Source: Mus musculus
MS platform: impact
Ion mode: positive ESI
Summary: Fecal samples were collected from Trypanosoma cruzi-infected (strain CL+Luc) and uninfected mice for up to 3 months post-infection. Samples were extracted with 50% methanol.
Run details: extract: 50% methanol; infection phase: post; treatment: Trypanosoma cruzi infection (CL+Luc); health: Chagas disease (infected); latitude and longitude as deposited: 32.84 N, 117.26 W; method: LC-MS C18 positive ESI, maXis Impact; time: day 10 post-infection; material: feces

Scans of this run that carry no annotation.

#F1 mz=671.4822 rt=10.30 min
| m/z | rel. int. |
|---|---|
| 637.415 | 448 |
| 621.419 | 603 |
| 579.374 | 407 |
| 563.379 | 632 |
| 521.331 | 407 |
| 505.335 | 719 |
| 504.328 | 301 |
| 475.306 | 373 |
| 463.290 | 425 |
| 447.295 | 967 |
| 446.287 | 413 |
| 417.266 | 367 |
| 405.249 | 519 |
| 389.252 | 668 |
| 388.246 | 322 |
| 347.206 | 306 |
| 233.178 | 391 |
| 175.137 | 656 |
| 157.127 | 462 |
| 117.096 | 999 |
| 115.081 | 380 |
| 99.086 | 461 |

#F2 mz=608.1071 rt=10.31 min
| m/z | rel. int. |
|---|---|
| 564.380 | 221 |
| 563.377 | 724 |
| 506.337 | 230 |
| 505.337 | 728 |
| 496.332 | 274 |
| 467.311 | 340 |
| 448.298 | 235 |
| 447.295 | 999 |
| 438.789 | 177 |
| 438.290 | 377 |
| 409.772 | 233 |
| 409.270 | 500 |
| 389.254 | 810 |
| 380.249 | 361 |
| 371.243 | 268 |
| 351.227 | 181 |
| 331.213 | 289 |
| 313.202 | 275 |
| 186.127 | 179 |
| 175.137 | 264 |
| 157.110 | 215 |
| 117.096 | 439 |

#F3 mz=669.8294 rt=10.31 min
| m/z | rel. int. |
|---|---|
| 637.412 | 461 |
| 621.418 | 675 |
| 579.372 | 432 |
| 563.377 | 608 |
| 521.330 | 361 |
| 505.336 | 799 |
| 504.331 | 321 |
| 475.308 | 482 |
| 463.289 | 441 |
| 447.295 | 999 |
| 446.286 | 497 |
| 438.289 | 309 |
| 417.267 | 431 |
| 409.268 | 425 |
| 405.248 | 404 |
| 389.253 | 668 |
| 347.207 | 328 |
| 233.179 | 415 |
| 175.137 | 737 |
| 157.126 | 427 |
| 117.096 | 938 |
| 99.086 | 315 |

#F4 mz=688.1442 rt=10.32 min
| m/z | rel. int. |
|---|---|
| 681.442 | 727 |
| 679.461 | 831 |
| 623.399 | 478 |
| 621.418 | 746 |
| 563.379 | 753 |
| 526.343 | 471 |
| 505.335 | 999 |
| 497.323 | 614 |
| 468.303 | 638 |
| 467.309 | 438 |
| 449.273 | 583 |
| 447.294 | 983 |
| 439.281 | 677 |
| 438.288 | 413 |
| 410.261 | 599 |
| 409.269 | 459 |
| 391.232 | 536 |
| 389.254 | 949 |
| 381.240 | 460 |
| 380.249 | 458 |
| 175.137 | 642 |
| 117.096 | 952 |

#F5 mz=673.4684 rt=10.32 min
| m/z | rel. int. |
|---|---|
| 637.414 | 532 |
| 621.420 | 774 |
| 579.373 | 431 |
| 563.377 | 644 |
| 521.331 | 412 |
| 505.335 | 861 |
| 504.329 | 494 |
| 475.309 | 590 |
| 467.310 | 394 |
| 463.290 | 444 |
| 447.294 | 999 |
| 446.789 | 390 |
| 446.287 | 714 |
| 438.289 | 469 |
| 417.267 | 559 |
| 409.269 | 457 |
| 405.248 | 508 |
| 389.253 | 827 |
| 388.247 | 521 |
| 380.249 | 394 |
| 175.137 | 620 |
| 117.096 | 711 |

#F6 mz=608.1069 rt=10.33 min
| m/z | rel. int. |
|---|---|
| 564.381 | 229 |
| 563.377 | 795 |
| 506.340 | 230 |
| 505.335 | 822 |
| 496.334 | 290 |
| 467.310 | 335 |
| 448.297 | 228 |
| 447.293 | 999 |
| 438.290 | 435 |
| 429.284 | 195 |
| 409.770 | 218 |
| 409.270 | 441 |
| 390.257 | 187 |
| 389.253 | 820 |
| 380.249 | 347 |
| 371.243 | 242 |
| 351.230 | 190 |
| 331.211 | 269 |
| 313.201 | 283 |
| 186.129 | 190 |
| 175.137 | 316 |
| 117.096 | 499 |

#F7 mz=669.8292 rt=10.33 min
| m/z | rel. int. |
|---|---|
| 637.415 | 586 |
| 621.419 | 779 |
| 579.371 | 493 |
| 563.377 | 706 |
| 521.330 | 435 |
| 505.336 | 874 |
| 504.328 | 413 |
| 475.310 | 513 |
| 463.288 | 507 |
| 447.294 | 970 |
| 446.287 | 563 |
| 417.266 | 399 |
| 409.269 | 365 |
| 405.248 | 528 |
| 389.253 | 840 |
| 388.247 | 417 |
| 233.179 | 435 |
| 175.137 | 828 |
| 157.126 | 473 |
| 117.096 | 999 |
| 115.080 | 389 |
| 99.086 | 418 |

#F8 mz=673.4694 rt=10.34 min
| m/z | rel. int. |
|---|---|
| 637.412 | 489 |
| 621.418 | 713 |
| 579.372 | 409 |
| 563.376 | 762 |
| 533.350 | 406 |
| 505.335 | 978 |
| 504.327 | 477 |
| 475.309 | 586 |
| 467.311 | 429 |
| 463.288 | 475 |
| 447.294 | 999 |
| 446.288 | 766 |
| 438.290 | 472 |
| 417.266 | 587 |
| 409.269 | 419 |
| 405.248 | 515 |
| 389.253 | 804 |
| 388.246 | 490 |
| 380.249 | 528 |
| 313.202 | 436 |
| 175.137 | 557 |
| 117.096 | 810 |

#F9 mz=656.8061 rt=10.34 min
| m/z | rel. int. |
|---|---|
| 651.429 | 661 |
| 621.420 | 727 |
| 593.387 | 565 |
| 563.376 | 673 |
| 535.346 | 470 |
| 505.337 | 697 |
| 482.317 | 334 |
| 477.304 | 609 |
| 453.297 | 355 |
| 447.295 | 999 |
| 438.293 | 347 |
| 424.275 | 478 |
| 419.263 | 581 |
| 409.270 | 325 |
| 395.254 | 347 |
| 389.252 | 674 |
| 361.222 | 323 |
| 233.177 | 411 |
| 186.128 | 307 |
| 175.137 | 764 |
| 157.126 | 402 |
| 117.095 | 844 |

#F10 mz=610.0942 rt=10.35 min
| m/z | rel. int. |
|---|---|
| 564.380 | 259 |
| 563.377 | 709 |
| 525.354 | 193 |
| 506.340 | 234 |
| 505.335 | 853 |
| 496.331 | 358 |
| 467.815 | 232 |
| 467.311 | 388 |
| 448.298 | 269 |
| 447.295 | 999 |
| 438.791 | 261 |
| 438.290 | 427 |
| 429.285 | 190 |
| 409.269 | 485 |
| 389.253 | 878 |
| 380.249 | 390 |
| 371.244 | 227 |
| 351.228 | 250 |
| 331.211 | 283 |
| 313.201 | 292 |
| 175.137 | 333 |
| 117.096 | 332 |

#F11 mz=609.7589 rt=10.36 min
| m/z | rel. int. |
|---|---|
| 564.381 | 240 |
| 563.376 | 772 |
| 506.338 | 242 |
| 505.335 | 830 |
| 496.332 | 338 |
| 467.812 | 224 |
| 467.309 | 407 |
| 448.295 | 236 |
| 447.294 | 999 |
| 438.791 | 235 |
| 438.290 | 554 |
| 429.283 | 200 |
| 409.770 | 202 |
| 409.270 | 463 |
| 389.252 | 757 |
| 380.248 | 391 |
| 371.243 | 262 |
| 351.229 | 226 |
| 331.210 | 291 |
| 313.201 | 297 |
| 175.137 | 273 |
| 117.095 | 388 |

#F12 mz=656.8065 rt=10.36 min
| m/z | rel. int. |
|---|---|
| 651.430 | 629 |
| 621.419 | 677 |
| 593.388 | 546 |
| 563.377 | 799 |
| 535.345 | 428 |
| 505.335 | 845 |
| 482.316 | 358 |
| 477.303 | 550 |
| 453.296 | 408 |
| 447.295 | 999 |
| 438.290 | 353 |
| 424.275 | 413 |
| 419.264 | 684 |
| 395.254 | 349 |
| 389.252 | 694 |
| 361.222 | 437 |
| 233.179 | 387 |
| 175.137 | 564 |
| 157.126 | 435 |
| 117.096 | 892 |
| 115.080 | 346 |
| 99.085 | 408 |

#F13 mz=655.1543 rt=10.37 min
| m/z | rel. int. |
|---|---|
| 651.430 | 674 |
| 621.419 | 738 |
| 593.388 | 584 |
| 563.378 | 842 |
| 535.347 | 577 |
| 505.336 | 852 |
| 477.304 | 687 |
| 453.294 | 491 |
| 447.294 | 961 |
| 438.290 | 421 |
| 424.275 | 517 |
| 419.263 | 731 |
| 409.270 | 372 |
| 395.254 | 438 |
| 389.252 | 862 |
| 361.220 | 382 |
| 233.179 | 425 |
| 175.137 | 793 |
| 157.127 | 456 |
| 117.096 | 999 |
| 115.080 | 371 |
| 99.086 | 366 |

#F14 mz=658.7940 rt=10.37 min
| m/z | rel. int. |
|---|---|
| 651.429 | 585 |
| 621.418 | 719 |
| 593.387 | 491 |
| 563.377 | 648 |
| 535.346 | 391 |
| 511.337 | 424 |
| 505.336 | 713 |
| 482.316 | 514 |
| 477.305 | 528 |
| 453.295 | 578 |
| 447.294 | 999 |
| 438.290 | 365 |
| 424.274 | 620 |
| 419.263 | 552 |
| 409.270 | 491 |
| 395.254 | 502 |
| 389.253 | 702 |
| 380.249 | 429 |
| 366.232 | 371 |
| 361.221 | 395 |
| 175.137 | 503 |
| 117.096 | 717 |

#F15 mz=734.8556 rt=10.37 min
| m/z | rel. int. |
|---|---|
| 731.826 | 324 |
| 731.488 | 420 |
| 731.153 | 290 |
| 711.452 | 247 |
| 681.435 | 220 |
| 679.460 | 330 |
| 653.407 | 219 |
| 621.420 | 230 |
| 595.367 | 257 |
| 563.376 | 363 |
| 505.337 | 427 |
| 491.319 | 231 |
| 447.292 | 488 |
| 389.252 | 431 |
| 233.178 | 530 |
| 175.137 | 761 |
| 157.126 | 545 |
| 133.091 | 325 |
| 117.096 | 999 |
| 115.080 | 399 |
| 99.085 | 453 |
| 87.050 | 266 |

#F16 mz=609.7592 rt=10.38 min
| m/z | rel. int. |
|---|---|
| 564.379 | 206 |
| 563.378 | 722 |
| 525.352 | 180 |
| 506.341 | 190 |
| 505.335 | 796 |
| 496.333 | 270 |
| 467.811 | 196 |
| 467.312 | 390 |
| 448.298 | 223 |
| 447.294 | 999 |
| 438.794 | 219 |
| 438.291 | 437 |
| 409.269 | 451 |
| 389.252 | 819 |
| 380.247 | 354 |
| 371.243 | 323 |
| 351.227 | 205 |
| 331.211 | 248 |
| 313.202 | 333 |
| 175.137 | 293 |
| 157.109 | 182 |
| 117.096 | 504 |

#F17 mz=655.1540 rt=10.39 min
| m/z | rel. int. |
|---|---|
| 652.437 | 299 |
| 651.430 | 523 |
| 621.420 | 638 |
| 593.388 | 490 |
| 563.377 | 577 |
| 535.346 | 441 |
| 505.336 | 732 |
| 482.316 | 400 |
| 477.305 | 554 |
| 453.297 | 445 |
| 447.294 | 999 |
| 438.291 | 288 |
| 424.275 | 450 |
| 419.263 | 539 |
| 409.269 | 386 |
| 395.254 | 336 |
| 389.254 | 651 |
| 361.222 | 410 |
| 233.178 | 293 |
| 175.137 | 545 |
| 157.126 | 351 |
| 117.096 | 688 |

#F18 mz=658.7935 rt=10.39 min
| m/z | rel. int. |
|---|---|
| 651.429 | 720 |
| 621.418 | 826 |
| 593.387 | 624 |
| 563.377 | 729 |
| 535.346 | 460 |
| 511.338 | 526 |
| 505.336 | 884 |
| 482.315 | 523 |
| 477.305 | 681 |
| 467.311 | 374 |
| 453.295 | 589 |
| 447.294 | 999 |
| 438.289 | 522 |
| 424.274 | 630 |
| 419.263 | 693 |
| 409.268 | 601 |
| 395.254 | 467 |
| 389.253 | 861 |
| 380.248 | 414 |
| 361.222 | 452 |
| 175.137 | 561 |
| 117.096 | 630 |

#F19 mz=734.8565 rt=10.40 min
| m/z | rel. int. |
|---|---|
| 731.822 | 342 |
| 731.487 | 480 |
| 731.151 | 417 |
| 711.449 | 330 |
| 679.459 | 409 |
| 653.410 | 335 |
| 621.418 | 428 |
| 563.377 | 538 |
| 512.325 | 285 |
| 505.336 | 520 |
| 483.308 | 302 |
| 447.293 | 515 |
| 389.252 | 486 |
| 233.177 | 450 |
| 177.117 | 306 |
| 175.137 | 873 |
| 157.126 | 467 |
| 133.091 | 431 |
| 117.096 | 999 |
| 115.080 | 387 |
| 99.086 | 445 |
| 87.050 | 300 |

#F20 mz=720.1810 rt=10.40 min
| m/z | rel. int. |
|---|---|
| 717.150 | 472 |
| 716.813 | 535 |
| 716.480 | 282 |
| 709.468 | 278 |
| 679.458 | 365 |
| 621.421 | 358 |
| 563.375 | 327 |
| 505.335 | 508 |
| 491.319 | 294 |
| 490.317 | 286 |
| 463.290 | 270 |
| 461.292 | 301 |
| 447.294 | 497 |
| 405.248 | 286 |
| 389.254 | 400 |
| 233.177 | 442 |
| 175.138 | 822 |
| 157.127 | 540 |
| 133.091 | 378 |
| 117.095 | 999 |
| 115.080 | 420 |
| 99.086 | 469 |

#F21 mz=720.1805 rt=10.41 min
| m/z | rel. int. |
|---|---|
| 717.149 | 365 |
| 716.815 | 352 |
| 716.478 | 342 |
| 679.463 | 391 |
| 667.427 | 304 |
| 621.420 | 433 |
| 563.380 | 392 |
| 549.359 | 319 |
| 505.338 | 491 |
| 491.318 | 283 |
| 490.315 | 289 |
| 447.294 | 519 |
| 433.279 | 365 |
| 389.253 | 396 |
| 233.179 | 406 |
| 175.137 | 759 |
| 157.127 | 485 |
| 133.091 | 310 |
| 117.096 | 999 |
| 115.080 | 394 |
| 99.086 | 474 |
| 87.050 | 291 |

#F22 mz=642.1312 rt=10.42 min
| m/z | rel. int. |
|---|---|
| 638.671 | 340 |
| 621.420 | 802 |
| 607.403 | 599 |
| 563.379 | 714 |
| 549.362 | 627 |
| 505.337 | 999 |
| 491.320 | 626 |
| 489.325 | 415 |
| 467.312 | 336 |
| 460.303 | 445 |
| 447.294 | 971 |
| 433.278 | 729 |
| 431.280 | 347 |
| 409.268 | 348 |
| 402.263 | 448 |
| 389.254 | 679 |
| 375.238 | 500 |
| 233.179 | 437 |
| 175.137 | 620 |
| 157.126 | 399 |
| 117.096 | 834 |
| 115.080 | 359 |

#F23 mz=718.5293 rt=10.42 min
| m/z | rel. int. |
|---|---|
| 716.815 | 733 |
| 716.477 | 841 |
| 716.143 | 821 |
| 679.461 | 474 |
| 621.420 | 444 |
| 563.378 | 444 |
| 519.337 | 311 |
| 505.338 | 450 |
| 490.313 | 362 |
| 461.291 | 305 |
| 447.294 | 546 |
| 432.273 | 373 |
| 403.252 | 309 |
| 389.254 | 413 |
| 233.178 | 444 |
| 186.128 | 307 |
| 175.137 | 825 |
| 157.127 | 411 |
| 133.090 | 310 |
| 117.096 | 999 |
| 115.080 | 397 |
| 99.086 | 365 |

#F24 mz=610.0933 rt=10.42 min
| m/z | rel. int. |
|---|---|
| 610.086 | 999 |
| 563.377 | 123 |
| 506.342 | 51 |
| 505.337 | 171 |
| 496.334 | 77 |
| 467.814 | 38 |
| 467.311 | 89 |
| 448.299 | 59 |
| 447.295 | 199 |
| 438.793 | 42 |
| 438.291 | 100 |
| 409.771 | 38 |
| 409.271 | 113 |
| 389.252 | 164 |
| 380.247 | 80 |
| 371.244 | 62 |
| 351.227 | 59 |
| 331.213 | 49 |
| 313.202 | 70 |
| 175.138 | 56 |
| 157.109 | 44 |
| 117.096 | 98 |

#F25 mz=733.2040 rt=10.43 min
| m/z | rel. int. |
|---|---|
| 731.487 | 654 |
| 731.155 | 999 |
| 730.819 | 791 |
| 707.150 | 348 |
| 679.459 | 531 |
| 621.417 | 488 |
| 595.365 | 341 |
| 563.378 | 533 |
| 541.349 | 345 |
| 512.329 | 343 |
| 505.334 | 564 |
| 483.307 | 351 |
| 454.285 | 360 |
| 447.295 | 689 |
| 409.272 | 373 |
| 396.243 | 360 |
| 389.253 | 460 |
| 233.179 | 480 |
| 175.137 | 647 |
| 157.127 | 391 |
| 117.096 | 902 |
| 115.081 | 379 |

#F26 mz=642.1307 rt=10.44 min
| m/z | rel. int. |
|---|---|
| 621.421 | 685 |
| 607.403 | 564 |
| 563.378 | 720 |
| 549.360 | 589 |
| 505.337 | 723 |
| 491.322 | 634 |
| 489.322 | 398 |
| 460.304 | 463 |
| 447.295 | 999 |
| 438.291 | 433 |
| 433.280 | 694 |
| 431.282 | 505 |
| 409.271 | 366 |
| 402.262 | 410 |
| 389.254 | 766 |
| 380.250 | 319 |
| 375.239 | 519 |
| 373.241 | 389 |
| 233.178 | 327 |
| 175.138 | 557 |
| 157.127 | 316 |
| 117.096 | 812 |

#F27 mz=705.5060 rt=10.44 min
| m/z | rel. int. |
|---|---|
| 702.808 | 316 |
| 702.473 | 470 |
| 702.136 | 394 |
| 681.440 | 359 |
| 679.461 | 476 |
| 623.400 | 316 |
| 621.419 | 442 |
| 593.387 | 324 |
| 563.379 | 461 |
| 505.337 | 455 |
| 497.324 | 369 |
| 449.274 | 310 |
| 447.295 | 605 |
| 419.266 | 360 |
| 391.233 | 316 |
| 389.252 | 426 |
| 233.178 | 455 |
| 175.137 | 832 |
| 157.127 | 508 |
| 117.096 | 999 |
| 115.080 | 419 |
| 99.087 | 413 |

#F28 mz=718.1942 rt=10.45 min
| m/z | rel. int. |
|---|---|
| 716.478 | 999 |
| 716.142 | 821 |
| 679.462 | 602 |
| 667.424 | 340 |
| 621.419 | 532 |
| 563.379 | 441 |
| 505.336 | 547 |
| 490.314 | 368 |
| 461.293 | 439 |
| 447.295 | 578 |
| 438.293 | 324 |
| 435.258 | 337 |
| 432.275 | 367 |
| 389.253 | 479 |
| 233.178 | 381 |
| 186.128 | 345 |
| 175.137 | 657 |
| 157.126 | 370 |
| 151.090 | 313 |
| 133.090 | 371 |
| 117.096 | 805 |
| 99.086 | 335 |

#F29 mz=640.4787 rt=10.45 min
| m/z | rel. int. |
|---|---|
| 621.421 | 769 |
| 607.402 | 610 |
| 563.380 | 736 |
| 549.364 | 541 |
| 505.337 | 826 |
| 491.322 | 592 |
| 489.320 | 448 |
| 467.311 | 299 |
| 460.305 | 500 |
| 447.295 | 999 |
| 438.291 | 425 |
| 433.280 | 681 |
| 431.281 | 547 |
| 409.271 | 397 |
| 402.263 | 375 |
| 389.253 | 669 |
| 375.238 | 540 |
| 313.200 | 322 |
| 233.178 | 302 |
| 175.137 | 535 |
| 157.126 | 307 |
| 117.096 | 713 |

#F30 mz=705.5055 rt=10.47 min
| m/z | rel. int. |
|---|---|
| 681.441 | 394 |
| 679.460 | 479 |
| 623.401 | 298 |
| 621.420 | 472 |
| 565.359 | 282 |
| 563.377 | 480 |
| 505.335 | 540 |
| 497.323 | 318 |
| 468.303 | 304 |
| 467.311 | 285 |
| 449.275 | 290 |
| 447.295 | 589 |
| 439.281 | 306 |
| 391.233 | 329 |
| 389.254 | 409 |
| 233.179 | 389 |
| 175.138 | 595 |
| 157.127 | 404 |
| 117.096 | 999 |
| 115.081 | 336 |
| 99.086 | 306 |
| 87.050 | 284 |
